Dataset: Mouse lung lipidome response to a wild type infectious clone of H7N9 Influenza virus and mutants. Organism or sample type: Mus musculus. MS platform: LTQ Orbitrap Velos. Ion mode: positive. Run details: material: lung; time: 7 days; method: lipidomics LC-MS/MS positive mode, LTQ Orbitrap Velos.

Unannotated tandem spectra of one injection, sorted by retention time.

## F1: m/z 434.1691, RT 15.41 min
strong (>30%): 389.0622
medium (5-30%): 297.0448 322.9683 371.1027 388.0434
weak (<5%): 324.9698

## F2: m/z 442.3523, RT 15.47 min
strong (>30%): 397.3091
medium (5-30%): 144.9745 221.2389 239.2096 242.1783 270.2406 271.1268 379.3528 383.2408 424.2791 425.2956

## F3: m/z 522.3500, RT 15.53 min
strong (>30%): 104.1070 184.0731 185.0768 522.3455
medium (5-30%): 105.1103 186.0775 504.3350

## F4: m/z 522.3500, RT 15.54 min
strong (>30%): 503.3569 504.3022
medium (5-30%): 183.9997 184.9833 185.9866 504.9584

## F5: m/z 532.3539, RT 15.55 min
strong (>30%): 375.1719 431.2342
medium (5-30%): 319.1089 487.2967

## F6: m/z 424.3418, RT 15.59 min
strong (>30%): 230.1540 245.2264 263.1205 361.2748 365.2708 379.2686 406.2282 407.3481
medium (5-30%): 123.0707 175.1358 255.1067 269.1073 283.1335 295.2432

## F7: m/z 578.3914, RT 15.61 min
strong (>30%): 518.3757 520.4198 530.5694 533.4687 560.4617 561.3650
medium (5-30%): 390.3228 409.1751 448.4549 479.2094 497.3031 515.4441 519.2688 570.0782

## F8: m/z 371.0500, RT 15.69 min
strong (>30%): 195.0357
medium (5-30%): 116.9679 268.9495 310.9967 329.0071 371.0541
weak (<5%): 353.0437

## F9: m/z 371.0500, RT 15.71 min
strong (>30%): 259.1040 328.9186 353.1475 354.9947
medium (5-30%): 128.9641 146.9618 194.9181 241.0874 282.9914 295.0461 311.0354 315.2007 326.2011 329.9739

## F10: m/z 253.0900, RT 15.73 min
strong (>30%): 195.0116 211.0911 235.1453
medium (5-30%): 111.0936 151.0964 169.0795 175.1714 181.2181 193.1514 197.1101 207.1853 217.1402 225.2288 236.1113

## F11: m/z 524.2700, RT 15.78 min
strong (>30%): 463.2319 481.2443 506.2975
medium (5-30%): 339.3503 429.0824 447.0095 461.2921 464.3202 479.3762 482.2042 505.4859 507.3174

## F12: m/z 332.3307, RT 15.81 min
strong (>30%): 119.0524 212.2030
medium (5-30%): 214.2618 287.1725
weak (<5%): 290.2529 315.1991

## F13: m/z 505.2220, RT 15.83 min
strong (>30%): 487.2024 488.3456
medium (5-30%): 283.0505 364.2883 445.1680 460.3178 485.6995
weak (<5%): 417.2245 442.3356 463.4777

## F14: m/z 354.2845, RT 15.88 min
strong (>30%): 103.0247 175.0146 337.2044
medium (5-30%): 309.1754 336.2770

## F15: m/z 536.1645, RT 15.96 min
strong (>30%): 149.0448 281.0510 299.0616 415.0364
medium (5-30%): 147.0655 167.0553 184.0732 221.0840 223.0632 239.0949 326.9655 341.0178 344.9760 359.0284

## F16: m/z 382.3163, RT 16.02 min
strong (>30%): 103.0566 175.0321 337.2235 364.2350
medium (5-30%): 319.2471 324.1676 336.3806 365.2493
weak (<5%): 322.1452

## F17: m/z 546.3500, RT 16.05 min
strong (>30%): 183.9954 528.3528 529.3533
medium (5-30%): 485.1512 501.2659
weak (<5%): 361.3331

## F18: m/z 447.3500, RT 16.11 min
strong (>30%): 147.1167 149.0229 223.0511 259.0131 391.1056
medium (5-30%): 120.9258 165.0305 177.0310 190.9048 214.8299 293.1336 297.3007 335.0444 429.3808

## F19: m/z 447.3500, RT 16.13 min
strong (>30%): 141.0565 289.0925 307.1190 431.0742
medium (5-30%): 99.1068 148.9469 335.1385 389.4771 391.1064 402.1074 429.2924 430.4192
weak (<5%): 384.2135 411.2585

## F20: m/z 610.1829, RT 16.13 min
strong (>30%): 355.0693
medium (5-30%): 149.0447 184.0730 221.0839 239.0944 281.0508 285.0093 299.0615 400.9841 415.0364 418.9948
weak (<5%): 266.9995 344.9754

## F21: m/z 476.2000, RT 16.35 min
strong (>30%): 459.0390
medium (5-30%): 369.1892 413.0488 431.3641
weak (<5%): 443.2002

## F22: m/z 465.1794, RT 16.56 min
strong (>30%): 387.1649 433.1537
medium (5-30%): 409.1273
weak (<5%): 387.8309

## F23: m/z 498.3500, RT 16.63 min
strong (>30%): 184.0732 185.0769 186.0776
weak (<5%): 104.1070

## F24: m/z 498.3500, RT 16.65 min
strong (>30%): 183.9953 185.0124 480.3304
medium (5-30%): 186.0067 435.3182 443.0403 453.3607
weak (<5%): 478.2772 481.2602

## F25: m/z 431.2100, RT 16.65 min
strong (>30%): 98.9842 431.2108
medium (5-30%): 208.9528 210.9497 225.0437
weak (<5%): 95.0257 161.0725 225.0670 281.1289 311.2950 320.9180 337.1922 343.0156 361.0256

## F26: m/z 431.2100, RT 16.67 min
strong (>30%): 224.9308 318.8358 320.8647 343.0534
medium (5-30%): 208.8942 210.9022 236.9871 311.2363 319.8069 337.2474 344.0570 375.1216 386.1098 413.2557

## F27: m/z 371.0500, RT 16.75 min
strong (>30%): 241.1067 259.0882 328.9504 353.2319 355.1117
medium (5-30%): 129.0835 146.9259 194.9561 281.2403 283.0776 295.0367 310.9415 329.9814 354.4349

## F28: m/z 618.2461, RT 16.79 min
strong (>30%): 305.9447
medium (5-30%): 306.9109 573.3975 600.3137 601.3876

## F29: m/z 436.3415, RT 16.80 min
strong (>30%): 98.9841 100.1122 149.0231 264.2685 282.2788
medium (5-30%): 143.1902 228.1773 256.7673 284.1115 333.6837 418.2686

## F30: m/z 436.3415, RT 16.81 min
strong (>30%): 391.2316
medium (5-30%): 307.1698 324.8880 418.3839 419.3291

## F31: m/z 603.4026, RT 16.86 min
strong (>30%): 518.3715 545.4514
medium (5-30%): 585.3837 586.5674

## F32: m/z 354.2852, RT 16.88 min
strong (>30%): 103.0693 175.0455 337.2050
medium (5-30%): 309.2032 336.3204
weak (<5%): 267.0342

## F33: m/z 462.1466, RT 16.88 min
strong (>30%): 434.1569
medium (5-30%): 100.1121 123.0798 133.9050 169.0851 188.9812 341.0176 359.0306 378.0981 406.1211 433.1554
weak (<5%): 159.9221 292.8750 442.3784

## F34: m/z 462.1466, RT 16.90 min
strong (>30%): 445.1533
medium (5-30%): 399.3446 417.3195 434.1959 444.4222

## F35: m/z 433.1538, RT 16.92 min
strong (>30%): 320.9116 322.9195 377.1444
medium (5-30%): 127.0859 141.0675 208.9716 210.9713 275.1584 289.1748 318.9917 321.9721 335.1789 388.2661 415.2471

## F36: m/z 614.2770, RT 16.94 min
strong (>30%): 357.1666 597.4817
medium (5-30%): 353.2525 358.0426 359.0410 415.2676 527.0964 533.5607 551.3878 554.2428 556.3586 569.4506 579.5284 596.5289

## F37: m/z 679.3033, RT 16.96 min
strong (>30%): 494.3566 619.3134 661.4268 662.4621
medium (5-30%): 465.2531 477.2428 518.3163 549.4043 563.4454 581.6053 602.8379 621.2975 634.5850 660.6311

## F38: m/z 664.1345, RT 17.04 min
strong (>30%): 479.4381 607.4163 608.4650 619.3577 621.4285 645.8284 646.5442 647.4962
medium (5-30%): 184.0397 518.4249 523.4520 583.3919 618.3229 628.1452

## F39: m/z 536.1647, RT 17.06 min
strong (>30%): 149.0448 281.0511 299.0617 344.9761
medium (5-30%): 167.0553 221.0840 223.0632 225.0426 239.0949 326.9656 341.0177 359.0284 415.0367
weak (<5%): 147.0656

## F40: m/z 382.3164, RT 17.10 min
strong (>30%): 103.0268 175.0111 337.1271
medium (5-30%): 364.2977 365.2986
weak (<5%): 319.2291

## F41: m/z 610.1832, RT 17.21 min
strong (>30%): 149.0448 221.0841 281.0509 285.0095 299.0616 355.0695
medium (5-30%): 167.0553 184.0732 225.0431 239.0947 266.9987 344.9757 400.9841 418.9955

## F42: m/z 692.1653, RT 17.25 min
strong (>30%): 549.5221 674.3557
medium (5-30%): 195.0711 507.5519 594.5970 611.3597 629.4672 632.7064 647.6121 648.9105 649.5741 656.2996 660.2820 675.4827

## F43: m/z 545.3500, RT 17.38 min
strong (>30%): 104.1069 184.0732
medium (5-30%): 105.1105 146.9817 185.0768 397.9102 486.2623 527.3281 545.3439
weak (<5%): 242.1518 282.1988 530.9667

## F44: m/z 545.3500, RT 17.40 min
strong (>30%): 500.2401 527.3569 528.3365
medium (5-30%): 184.0150 485.1068 486.2908 487.1852 529.1649
weak (<5%): 469.1918 482.3378

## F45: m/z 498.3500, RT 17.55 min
strong (>30%): 104.1070 184.0732 185.0767
medium (5-30%): 105.1103 186.0775 480.3351 498.3456

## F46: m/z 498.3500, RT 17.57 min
strong (>30%): 479.3633 480.3433
medium (5-30%): 104.0691 184.0320 185.0246 186.0239
weak (<5%): 478.3858

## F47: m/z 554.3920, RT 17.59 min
strong (>30%): 496.3437
medium (5-30%): 413.2690 491.3166 496.9733 509.3795 536.4182 537.4267
weak (<5%): 498.2309 524.4807

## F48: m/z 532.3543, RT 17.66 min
strong (>30%): 487.2809
medium (5-30%): 391.3005 431.3033
weak (<5%): 514.3943

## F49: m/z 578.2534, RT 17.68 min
strong (>30%): 321.9445 560.2956
medium (5-30%): 488.2270 518.3513 569.9565

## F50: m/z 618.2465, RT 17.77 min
strong (>30%): 225.9758 478.3366 574.4960 600.2665
medium (5-30%): 289.0990 305.9458 345.9752 477.5764 500.4566 516.3279 573.2125 601.3096
weak (<5%): 344.0284 479.2313

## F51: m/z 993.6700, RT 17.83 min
strong (>30%): 104.1071 184.0733 496.3394 497.3427 498.3456
medium (5-30%): 105.1104 185.0770 186.0774 478.3292 479.3316 480.3355

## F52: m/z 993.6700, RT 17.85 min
strong (>30%): 496.3560 497.3440 498.3557 600.4865 601.5197
medium (5-30%): 478.3901 479.4399 480.3654 510.4559 511.3246 512.3159 599.4644
weak (<5%): 518.2675

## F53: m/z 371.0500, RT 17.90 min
strong (>30%): 195.0658 259.1730 329.0173 353.1684 355.1061
medium (5-30%): 129.0061 146.9897 241.0833 268.2845 295.0772 311.0328 326.3326 330.1428 352.3282

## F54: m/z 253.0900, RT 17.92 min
strong (>30%): 195.0225 211.0366 235.1765
medium (5-30%): 169.0160 193.0978 197.1295 207.2113 217.1648 225.2497
weak (<5%): 109.1423 127.1254

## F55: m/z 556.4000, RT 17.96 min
strong (>30%): 415.2997 493.5221 498.4279 511.3322 538.4006 539.4043
medium (5-30%): 286.1830 323.2224 393.3965 425.1404 475.3226 496.3308 497.3101 526.0737

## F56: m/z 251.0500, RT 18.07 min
strong (>30%): 175.0083 233.1399
medium (5-30%): 111.1309 117.1172 133.1119 134.9957 153.1709 191.1703 193.0500 205.1421 207.1638 209.1081 215.2558 234.0185

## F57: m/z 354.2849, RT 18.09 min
strong (>30%): 103.0641 175.0566 337.2445
medium (5-30%): 336.3272
weak (<5%): 267.0289 309.2650

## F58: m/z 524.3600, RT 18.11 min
strong (>30%): 183.9951 506.3354
medium (5-30%): 184.9922 185.9710 339.2925 461.1879 463.2265 478.3393 479.3481 507.1772
weak (<5%): 429.1562 447.1197 496.3813

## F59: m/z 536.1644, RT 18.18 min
strong (>30%): 149.0448 281.0511 299.0617 415.0365
medium (5-30%): 167.0553 221.0840 223.0634 239.0948 326.9653 341.0180 344.9762 359.0284
weak (<5%): 147.0654 225.0426

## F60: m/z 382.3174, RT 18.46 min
strong (>30%): 103.0383 175.0655 364.2328
medium (5-30%): 337.1815 338.0492 346.1615 365.2826

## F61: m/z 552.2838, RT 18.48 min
strong (>30%): 395.1017 451.1642
medium (5-30%): 120.9662 164.0082 331.1306 377.0910 387.1932 389.3049 411.2759 411.3205 433.1540 509.2634

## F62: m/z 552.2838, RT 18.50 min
strong (>30%): 451.1890 496.2274
medium (5-30%): 411.3304 507.2568 509.2895 534.3495 535.2523

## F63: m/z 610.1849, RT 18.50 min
strong (>30%): 149.0448 184.0732 221.0841 281.0512 285.0096 299.0618 355.0698
medium (5-30%): 100.1122 167.0556 239.0946 266.9988 344.9767 400.9844 418.9954

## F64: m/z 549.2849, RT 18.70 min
strong (>30%): 491.2192 493.2865 531.2361
medium (5-30%): 184.0547 364.4240 435.2454 467.2638 468.4521 475.3040 489.2896 495.0741 504.4124 513.1977 532.3239

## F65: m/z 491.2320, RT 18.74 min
strong (>30%): 435.1604
medium (5-30%): 428.3271 433.1899 445.9960 473.1922
weak (<5%): 482.8008

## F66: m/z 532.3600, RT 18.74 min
strong (>30%): 375.1719 431.2344
medium (5-30%): 391.3123 487.2964
weak (<5%): 100.1120 319.1098

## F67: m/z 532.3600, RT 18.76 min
strong (>30%): 487.2551
medium (5-30%): 391.2977 431.1943 514.3568

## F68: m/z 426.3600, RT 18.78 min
strong (>30%): 367.2531 381.2903
medium (5-30%): 241.1072 247.2049 255.1859 265.2209 269.1223 283.2164 297.1411 311.1792 363.2640 368.2194 408.2306 409.2894

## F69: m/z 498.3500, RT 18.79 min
strong (>30%): 104.1070 184.0731 185.0768 186.0775
medium (5-30%): 105.1103 437.2031 480.3346 498.3453

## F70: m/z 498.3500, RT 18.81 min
strong (>30%): 480.3250
medium (5-30%): 104.0635 184.0016 185.0137 435.3737 437.1990 453.3439 481.2963
weak (<5%): 478.3643

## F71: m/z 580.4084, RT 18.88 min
strong (>30%): 184.0038 439.2976 522.4994 524.3503 535.3510 562.4612
medium (5-30%): 351.8671 364.3992 391.0973 481.5279 498.5202 499.2761 517.4827 563.4526

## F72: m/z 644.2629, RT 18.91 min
strong (>30%): 626.2655
medium (5-30%): 225.9466 504.3199 598.4391 599.4529 600.5088 627.3069
weak (<5%): 306.0544 608.3296

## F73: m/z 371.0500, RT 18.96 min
strong (>30%): 195.0359
medium (5-30%): 116.9681 268.9499 310.9970 329.0075 371.0544
weak (<5%): 330.1940 353.0441

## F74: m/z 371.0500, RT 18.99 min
strong (>30%): 328.9670 330.1800
medium (5-30%): 194.9588 259.1702 295.0003 311.1505 353.1042 355.0786
weak (<5%): 147.0311

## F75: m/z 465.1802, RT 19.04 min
strong (>30%): 213.0519 259.0130
medium (5-30%): 112.9999 117.0099 147.0205 165.0311 195.0414 409.1176

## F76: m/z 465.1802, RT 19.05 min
strong (>30%): 212.9319 258.9454 409.1151
medium (5-30%): 420.2475 447.3914 448.1458
weak (<5%): 419.3097

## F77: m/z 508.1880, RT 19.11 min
strong (>30%): 223.0632 281.0509 299.0609 355.0695 367.2842
medium (5-30%): 95.0858 149.0448 285.0112 297.0806 339.2874 341.0183 357.8047 359.0301 383.8552

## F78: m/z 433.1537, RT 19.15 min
strong (>30%): 320.9397 335.1468 377.0706
medium (5-30%): 215.0764 222.9818 244.9626 271.1676 279.0522 322.8429 415.2574
weak (<5%): 318.8501 387.2123

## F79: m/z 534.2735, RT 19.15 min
strong (>30%): 433.1535
medium (5-30%): 100.1121 271.2067 279.1138 321.0287 335.1770 377.0909 377.1790 433.2446
weak (<5%): 104.1071 474.8708

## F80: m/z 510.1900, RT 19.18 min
strong (>30%): 447.1333 465.0065
medium (5-30%): 148.9811 222.9984 224.9991 297.0529 299.0815 371.0838 373.0812 492.3803
weak (<5%): 166.9681 184.0345

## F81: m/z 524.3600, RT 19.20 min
strong (>30%): 506.3742
medium (5-30%): 184.0760 185.0222 461.2531 463.2730 464.2780 479.2626 505.3712 507.5555
weak (<5%): 186.0773

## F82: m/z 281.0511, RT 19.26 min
strong (>30%): 263.1762 264.2371
medium (5-30%): 139.1832 193.1448 207.0613 219.7966 221.1091 223.1161 235.2062 239.0977 245.1564 265.0169
weak (<5%): 197.1862 225.1655

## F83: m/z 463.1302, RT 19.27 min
strong (>30%): 113.0184 419.2550 446.3587 447.1790
medium (5-30%): 123.1519 171.0913 289.2249 307.2067 334.1777 401.1874 404.3198 406.3384 420.4419 445.3824

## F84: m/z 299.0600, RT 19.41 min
strong (>30%): 281.3019 282.9783
medium (5-30%): 199.1400 239.1511 243.1580 253.2524 254.2330 257.8835
weak (<5%): 169.1759 211.0835 241.2228

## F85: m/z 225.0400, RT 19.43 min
strong (>30%): 207.1395 208.9890
medium (5-30%): 151.1859 165.1169 183.0344 197.1994
weak (<5%): 141.0515 208.1869

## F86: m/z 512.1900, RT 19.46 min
strong (>30%): 449.1351 466.9862
medium (5-30%): 373.0780 374.1087 375.0637 448.2444 456.1184 493.3155 494.2943 495.3643
weak (<5%): 225.0679 299.0939

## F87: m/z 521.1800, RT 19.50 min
strong (>30%): 476.3568 502.3481 503.4987
medium (5-30%): 184.0588 447.3908 457.4720 460.4926 461.3588 462.3582 463.2964 475.3643 477.2262 489.0766 512.9240

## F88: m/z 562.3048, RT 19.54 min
strong (>30%): 421.4679 503.4130 544.4370 545.4663
medium (5-30%): 364.3461 390.4231 465.4621 488.1866 499.3535 502.2550 504.3622 506.2467 507.2892 517.3712

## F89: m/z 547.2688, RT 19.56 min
strong (>30%): 529.2712 530.3279
medium (5-30%): 184.0190 340.2475 407.3183 448.3202 449.3041 458.4413 459.8089 487.0709 488.5010 491.0943 502.2593 511.7451

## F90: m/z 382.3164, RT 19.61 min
strong (>30%): 103.0593 175.0493 364.2649
medium (5-30%): 337.2054 365.1982

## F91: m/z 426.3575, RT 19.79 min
strong (>30%): 367.2581 381.2732 426.3550
medium (5-30%): 241.1193 247.2856 255.1371 265.1724 269.1306 283.1341 297.1596 311.1811 368.2137 408.2521 409.3642
